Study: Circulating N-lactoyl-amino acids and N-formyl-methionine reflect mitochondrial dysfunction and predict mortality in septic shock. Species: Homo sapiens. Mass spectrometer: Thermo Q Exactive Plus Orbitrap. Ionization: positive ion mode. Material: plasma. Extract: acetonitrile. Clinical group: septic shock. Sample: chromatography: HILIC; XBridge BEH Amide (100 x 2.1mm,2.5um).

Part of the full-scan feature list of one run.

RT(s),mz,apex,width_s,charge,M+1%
184,181.061,8.1e4,10,-,-
184,562.845,7.0e4,13,-,-
184,322.120,6.7e4,17,-,-
185,257.150,6.3e5,10,1,15
185,279.132,5.1e5,7,1,14
185,423.105,2.5e5,14,1,23
185,415.134,2.0e5,17,1,26
185,199.001,2.0e5,23,-,-
185,479.229,1.9e5,31,-,-
185,359.125,1.4e5,30,-,-
185,174.076,1.0e5,10,-,-
185,218.048,1.0e5,12,-,-
185,315.203,9.8e4,12,-,-
185,351.096,9.0e4,6,-,-
185,280.116,8.9e4,8,-,-
185,356.125,8.3e4,40,-,-
185,295.106,6.3e4,6,-,-
186,494.084,1.2e6,7,1,21
186,122.081,5.5e5,31,-,-
186,510.058,2.8e5,7,-,-
186,528.316,1.5e5,12,-,-
186,174.103,1.1e5,7,-,-
186,149.071,1.1e5,7,-,-
186,514.339,9.8e4,33,-,-
186,200.997,6.8e4,27,-,-
186,448.194,6.8e4,18,-,-
186,581.239,6.4e4,24,-,-
187,528.161,1.1e6,6,-,-
187,376.096,1.1e6,7,1,15
187,175.002,4.5e5,6,-,-
187,329.114,1.9e5,11,-,-
187,295.066,1.7e5,5,-,-
187,478.197,1.4e5,12,-,-
187,97.483,1.1e5,8,-,-
187,562.343,1.1e5,17,-,-
187,310.120,1.1e5,11,-,-
187,308.183,1.0e5,7,-,-
187,462.153,9.8e4,5,-,-
187,200.054,9.5e4,5,-,-
187,228.032,9.2e4,5,-,-
